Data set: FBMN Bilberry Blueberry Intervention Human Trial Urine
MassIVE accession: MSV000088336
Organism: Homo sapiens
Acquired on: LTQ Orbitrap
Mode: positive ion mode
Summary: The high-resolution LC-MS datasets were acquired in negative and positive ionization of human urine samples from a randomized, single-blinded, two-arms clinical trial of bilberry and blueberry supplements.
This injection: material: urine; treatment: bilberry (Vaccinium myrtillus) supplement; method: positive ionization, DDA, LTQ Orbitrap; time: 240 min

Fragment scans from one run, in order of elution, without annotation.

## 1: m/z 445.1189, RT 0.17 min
143.0408[15] 191.7761[12] 191.9782[17] 192.0189[10] 192.0587[15] 192.0970[9] 192.1532[10] 192.1713[13] 192.2462[11] 262.7678[15] 307.6908[11] 341.0125[12] 343.2068[15] 429.0875[100]

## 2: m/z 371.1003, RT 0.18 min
91.9896[9] 92.0167[17] 92.0426[11] 92.0672[9] 143.0386[10] 191.7743[14] 191.9581[11] 192.0350[10] 192.1281[9] 192.1554[8] 262.7708[9] 307.6886[9] 343.2074[10] 355.0691[100]

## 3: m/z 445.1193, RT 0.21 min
143.0260[12] 156.9706[10] 191.9427[12] 191.9598[13] 192.0196[13] 192.0350[12] 192.0592[11] 192.0777[13] 192.1525[15] 192.2299[11] 262.7822[14] 341.0167[9] 343.2227[12] 429.0874[100]

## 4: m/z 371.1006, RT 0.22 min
91.9929[8] 92.0208[15] 92.0321[14] 92.0577[10] 92.0629[9] 92.0718[11] 92.1187[9] 143.0322[10] 191.9711[10] 192.0493[15] 192.0676[8] 262.7820[11] 343.2258[11] 355.0688[100]

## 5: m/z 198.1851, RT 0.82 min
53.8949[3] 53.9039[3] 53.9063[3] 83.0853[3] 84.9593[48] 92.0500[3] 92.0974[3] 114.9549[3] 142.9497[3] 143.0285[3] 154.9499[8] 170.9447[100] 188.9553[24] 192.0274[3]

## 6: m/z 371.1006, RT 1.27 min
92.0317[19] 92.0452[18] 92.0571[18] 92.0639[18] 92.0894[18] 92.1158[14] 143.0262[15] 192.0556[15] 192.1006[13] 192.1261[12] 262.7659[17] 341.3596[45] 343.2044[12] 355.0691[100]

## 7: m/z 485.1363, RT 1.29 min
143.0274[7] 191.9890[5] 192.0049[5] 192.0408[6] 192.1005[6] 192.1388[5] 192.1595[7] 192.2355[5] 235.0187[7] 262.7695[4] 298.0515[100] 341.3775[20] 343.2115[5] 467.1460[12]

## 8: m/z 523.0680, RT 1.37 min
143.0359[15] 182.0803[20] 191.7706[16] 191.9872[13] 192.0069[14] 192.0675[12] 192.0784[12] 192.1386[14] 262.7692[15] 341.4097[51] 343.2097[15] 443.1115[100] 467.1454[33] 474.9246[14]

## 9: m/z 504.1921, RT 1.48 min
143.0297[11] 191.9764[16] 192.0153[10] 192.0557[14] 192.1670[11] 262.7708[13] 271.0923[13] 341.3940[42] 343.2151[13] 371.1191[16] 389.1293[100] 467.1484[26] 474.9210[12] 486.1800[12]

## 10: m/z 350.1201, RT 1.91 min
92.0131[8] 92.0255[9] 130.0646[8] 170.0592[10] 184.0749[14] 202.0858[10] 212.0703[8] 230.0803[20] 275.0684[18] 284.0913[60] 296.0912[9] 314.1025[15] 332.1124[100] 341.3902[20]

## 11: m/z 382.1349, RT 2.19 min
136.0613[100] 143.0310[6] 191.9688[5] 191.9889[5] 192.0290[5] 192.0439[4] 192.0708[8] 192.1008[4] 192.1278[4] 192.1816[6] 262.7618[6] 307.6747[6] 341.3938[20] 343.2042[6]

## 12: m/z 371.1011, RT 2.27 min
91.9996[11] 92.0091[14] 92.0253[8] 92.0359[11] 92.0406[9] 92.0819[9] 191.7712[9] 191.9889[12] 192.0679[9] 192.1070[9] 262.7617[9] 341.4023[31] 353.1459[12] 355.0687[100]

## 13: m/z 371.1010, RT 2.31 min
92.0136[8] 92.0222[12] 92.0363[8] 92.0440[12] 92.0610[11] 92.1113[10] 143.0374[10] 191.7727[9] 191.9578[9] 192.0102[8] 192.0368[13] 341.3712[33] 343.2062[10] 355.0693[100]

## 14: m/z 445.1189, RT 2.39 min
143.0395[10] 191.9533[11] 191.9688[10] 191.9939[11] 192.0071[9] 192.0432[15] 192.0681[10] 192.1057[12] 192.1807[12] 262.7715[13] 341.3746[41] 343.2087[9] 353.2198[15] 429.0876[100]

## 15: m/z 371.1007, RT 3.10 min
92.0332[9] 92.0467[10] 92.0600[10] 92.0681[8] 92.0911[8] 92.1212[8] 143.0220[9] 192.0287[9] 192.0587[9] 192.1110[8] 262.7598[8] 341.3560[26] 343.1953[9] 355.0688[100]

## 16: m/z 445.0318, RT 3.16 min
143.0250[10] 192.0343[9] 192.0712[7] 192.0922[8] 192.1326[8] 192.1495[7] 192.1673[8] 192.1941[7] 262.7599[7] 267.9899[13] 341.3825[28] 343.1936[8] 357.0521[100] 401.0419[15]

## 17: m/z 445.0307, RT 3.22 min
143.0279[17] 192.0358[15] 192.0823[13] 192.1081[17] 192.2000[14] 262.7605[13] 267.9907[16] 307.6714[11] 317.6696[11] 341.3697[38] 357.0523[97] 401.0422[20] 427.1724[12] 429.0877[100]

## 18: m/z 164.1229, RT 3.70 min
53.8918[2] 76.0211[3] 118.0316[8] 122.0265[100] 133.0840[2] 134.0900[3] 136.1055[25] 137.1118[33] 145.0835[3] 146.0265[40] 146.0898[5]

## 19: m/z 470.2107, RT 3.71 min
143.0325[5] 164.0371[29] 192.0713[4] 192.1275[3] 192.1484[6] 192.2070[5] 261.0898[100] 262.7508[3] 341.2806[3] 341.3357[3] 341.3925[14] 343.1857[4] 467.1113[9] 467.1667[3]

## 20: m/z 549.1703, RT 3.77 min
143.0377[15] 188.0702[66] 191.7730[14] 192.0835[13] 192.1358[9] 192.1789[9] 192.1985[12] 205.0967[100] 262.7666[13] 341.3950[40] 343.2030[17] 348.9220[10] 467.1404[25] 474.9285[10]

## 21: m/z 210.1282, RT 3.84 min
53.8919[9] 53.9033[9] 53.9149[7] 53.9266[6] 92.0457[6] 92.0543[6] 92.0723[6] 92.0783[6] 92.0951[5] 143.0362[5] 191.0885[27] 191.7710[5] 192.0949[100] 193.1013[52]

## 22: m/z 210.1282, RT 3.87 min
53.8954[10] 53.9068[8] 53.9180[7] 53.9297[6] 92.0509[6] 92.0631[6] 92.0764[7] 92.0831[6] 191.0886[28] 192.0448[5] 192.0951[100] 192.1186[6] 192.1479[6] 193.1014[45]

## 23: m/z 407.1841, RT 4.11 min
143.0419[16] 185.0804[100] 191.7778[16] 191.9275[13] 192.0029[12] 192.1867[11] 246.0788[12] 262.7776[12] 278.1414[24] 302.1061[30] 306.0991[20] 307.6970[11] 341.4220[44] 343.2210[14]

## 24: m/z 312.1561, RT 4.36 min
92.0004[11] 92.0121[11] 92.0378[11] 143.0353[10] 162.0215[66] 163.0251[23] 173.0726[11] 191.9943[10] 192.1125[11] 207.0298[10] 225.1246[13] 262.7820[10] 270.0615[45] 294.0617[100]

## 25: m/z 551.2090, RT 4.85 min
143.0300[10] 287.0994[100] 311.1224[10] 328.1517[15] 329.1335[11] 341.4246[22] 379.1493[12] 415.1476[11] 446.1911[27] 467.1295[13] 489.1969[16] 507.2070[34] 533.1868[43] 534.1696[14]

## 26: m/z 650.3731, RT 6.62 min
191.9888[7] 192.0091[6] 192.0405[9] 192.0924[6] 192.1135[6] 192.1384[8] 192.1599[7] 192.2377[6] 262.7719[7] 341.4137[25] 343.2088[7] 467.1477[15] 474.3414[100] 572.1280[16]

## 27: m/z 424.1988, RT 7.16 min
143.0300[13] 191.9834[12] 192.0043[10] 192.0353[11] 192.0619[9] 192.0928[11] 192.1593[12] 192.2374[10] 231.1407[100] 248.1672[85] 262.7654[10] 307.6736[8] 317.6717[9] 343.2054[9]

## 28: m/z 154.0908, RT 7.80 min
53.8924[3] 53.8964[6] 53.9037[3] 53.9078[4] 53.9193[3] 92.0316[3] 92.0352[3] 92.0579[3] 92.0932[3] 92.1197[3] 134.0675[43] 135.0737[100] 136.0800[20] 143.0244[3]

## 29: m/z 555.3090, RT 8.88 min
143.0377[11] 189.1634[23] 191.7715[12] 192.0491[13] 192.1251[12] 192.2416[12] 203.1790[28] 231.1738[23] 333.2055[100] 341.4042[35] 343.1988[12] 426.2660[21] 450.2320[10] 467.1289[21]

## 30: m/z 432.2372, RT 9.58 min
143.0316[6] 192.0221[4] 192.0434[4] 192.0786[7] 192.1265[5] 192.1935[5] 262.7691[5] 281.1014[9] 343.2037[4] 353.1985[4] 369.1683[5] 387.1790[100] 396.2959[22] 414.3052[5]

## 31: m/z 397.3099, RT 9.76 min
143.0374[7] 191.7735[5] 192.0393[5] 192.0598[7] 192.0989[5] 192.1405[6] 192.1947[5] 192.2239[5] 262.7714[6] 335.2184[100] 341.3517[5] 343.2131[6] 348.9276[5] 379.3139[13]

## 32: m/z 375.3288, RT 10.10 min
92.0293[5] 92.0393[4] 92.0539[4] 92.0614[6] 92.0766[3] 92.0893[3] 143.0462[4] 191.7846[3] 192.0430[4] 192.0992[3] 192.1616[4] 192.2388[4] 211.2051[24] 313.2366[100]

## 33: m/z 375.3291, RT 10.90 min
92.0471[13] 92.0569[12] 92.0728[9] 92.0834[10] 92.0887[11] 92.1114[11] 192.0884[12] 192.1489[9] 192.1674[10] 192.2112[10] 211.2054[23] 262.7697[10] 313.2369[100] 348.9271[8]

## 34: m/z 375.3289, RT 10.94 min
92.0472[14] 92.0729[14] 92.0794[11] 92.0931[11] 143.0299[10] 192.0450[10] 192.0584[10] 192.0874[9] 192.1375[10] 192.1985[11] 211.2052[19] 262.7540[9] 313.2365[100] 343.1869[11]

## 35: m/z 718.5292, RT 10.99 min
192.0808[10] 192.1194[9] 192.1568[8] 192.2176[8] 262.7650[7] 287.2581[8] 307.6748[7] 343.2050[9] 467.1371[20] 474.9194[8] 547.3390[9] 572.1241[20] 672.6752[17] 701.5040[100]

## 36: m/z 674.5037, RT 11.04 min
191.7783[10] 192.0667[9] 192.1015[9] 192.1469[11] 192.1743[8] 192.2115[9] 262.7682[11] 343.2096[10] 467.1400[22] 474.9227[8] 503.3055[9] 572.1617[23] 657.4764[100] 672.6814[22]

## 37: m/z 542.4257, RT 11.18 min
143.0271[9] 173.0634[15] 192.0543[9] 192.0750[8] 192.1143[15] 192.1683[8] 192.1924[12] 192.2323[9] 343.2122[10] 353.1909[22] 467.1501[22] 474.9192[9] 480.7285[33] 525.3981[100]

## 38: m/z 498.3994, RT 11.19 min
143.0279[5] 173.0636[6] 192.0986[6] 192.1264[5] 192.1758[6] 192.2005[4] 192.2399[4] 262.7631[6] 343.2009[6] 353.1898[9] 467.1320[11] 474.9169[5] 480.7277[13] 481.3723[100]

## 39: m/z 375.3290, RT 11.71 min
92.0824[19] 92.0897[11] 92.0986[15] 92.1267[11] 143.0353[14] 191.7710[16] 192.1020[15] 192.1395[11] 192.1825[15] 211.2043[21] 262.7702[14] 307.6846[10] 313.2368[100] 343.2102[11]

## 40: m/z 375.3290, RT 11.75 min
92.0357[10] 92.0617[16] 92.0671[13] 92.0813[18] 92.1199[12] 143.0383[10] 192.0483[9] 192.0708[13] 192.1506[16] 192.2074[9] 211.2053[19] 262.7760[11] 313.2362[100] 343.2160[12]
